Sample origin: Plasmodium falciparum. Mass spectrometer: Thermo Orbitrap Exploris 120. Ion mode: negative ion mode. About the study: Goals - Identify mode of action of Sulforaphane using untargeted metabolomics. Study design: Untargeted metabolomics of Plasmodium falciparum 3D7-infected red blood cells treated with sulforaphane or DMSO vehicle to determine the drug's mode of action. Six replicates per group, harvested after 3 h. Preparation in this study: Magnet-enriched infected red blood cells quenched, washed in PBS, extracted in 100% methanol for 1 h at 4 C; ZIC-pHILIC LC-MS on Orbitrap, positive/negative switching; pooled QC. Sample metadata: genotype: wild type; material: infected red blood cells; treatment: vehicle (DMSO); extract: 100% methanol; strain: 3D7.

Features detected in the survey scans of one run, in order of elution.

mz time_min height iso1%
96.970 17.93 5.2e5 -
288.156 17.93 3.4e5 -
277.145 17.93 2.3e5 -
198.954 17.93 1.4e5 -
535.291 17.93 1.2e5 -
101.061 17.93 1.1e5 -
258.921 17.93 8.9e4 -
592.347 17.93 6.9e4 -
100.040 17.93 6.6e4 -
96.977 17.94 2.8e5 -
496.326 17.94 2.3e5 -
391.296 17.94 1.7e5 -
473.311 17.94 1.2e5 -
746.402 17.94 1.0e5 -
225.168 17.94 9.8e4 -
355.188 17.94 9.7e4 -
853.451 17.94 9.4e4 -
407.266 17.94 8.8e4 -
462.246 17.96 4.0e5 23
267.109 17.96 2.5e5 -
176.936 17.96 2.1e5 -
207.139 17.96 1.7e5 -
82.279 17.96 1.4e5 -
293.206 17.96 1.3e5 -
253.144 17.96 1.2e5 -
389.177 17.96 9.5e4 -
444.199 17.96 9.0e4 -
103.040 17.96 6.6e4 -
82.030 17.96 6.5e4 -
137.024 17.97 1.3e5 -
93.001 17.97 1.3e5 -
235.134 17.97 1.1e5 -
888.586 17.99 2.8e5 -
597.301 17.99 2.4e5 -
236.129 17.99 2.0e5 -
236.125 17.99 1.7e5 -
845.563 17.99 1.5e5 -
641.091 17.99 1.3e5 -
505.359 17.99 9.9e4 -
718.530 17.99 9.0e4 -
169.849 17.99 8.5e4 -
122.025 17.99 8.4e4 -
294.065 17.99 8.3e4 -
699.477 18.00 1.1e5 -
333.207 18.00 7.6e4 -
99.009 18.00 7.0e4 -
502.288 18.02 1.7e5 -
729.556 18.02 1.5e5 -
235.170 18.02 1.4e5 -
159.085 18.02 1.3e5 -
225.168 18.02 1.2e5 -
818.555 18.02 1.0e5 -
93.020 18.02 8.9e4 -
579.241 18.02 8.5e4 -
194.082 18.02 8.0e4 -
762.514 18.03 1.7e5 -
183.013 18.03 9.3e4 -
775.474 18.05 4.7e5 49
185.106 18.05 9.7e4 -
277.173 18.07 3.0e5 -
307.222 18.07 2.6e5 -
844.559 18.07 2.4e5 -
451.356 18.07 1.5e5 -
889.589 18.07 1.3e5 -
303.233 18.07 1.1e5 -
274.181 18.07 1.1e5 -
98.949 18.07 1.0e5 -
293.206 18.08 3.0e5 -
286.177 18.08 2.3e5 -
246.150 18.08 1.8e5 -
403.249 18.08 1.7e5 -
270.208 18.08 9.9e4 -
516.304 18.08 9.2e4 -
292.192 18.10 3.4e5 -
570.383 18.10 2.7e5 -
168.030 18.10 2.2e5 -
227.167 18.10 2.2e5 -
692.461 18.10 2.0e5 -
321.220 18.10 2.0e5 -
239.067 18.10 1.6e5 -
822.578 18.10 1.0e5 -
749.490 18.10 9.6e4 -
81.281 18.10 8.4e4 -
189.132 18.11 7.0e5 -
138.020 18.11 4.7e5 -
695.508 18.11 2.8e5 -
760.554 18.11 2.6e5 -
454.338 18.11 2.6e5 -
305.179 18.11 2.5e5 -
488.272 18.11 2.3e5 -
277.145 18.11 2.3e5 -
787.532 18.11 2.1e5 -
285.244 18.11 2.0e5 -
238.128 18.11 1.8e5 -
943.653 18.11 1.5e5 -
382.206 18.11 1.1e5 -
718.488 18.13 6.0e5 -
788.546 18.13 5.0e5 -
965.666 18.13 4.1e5 -
227.209 18.13 2.8e5 -
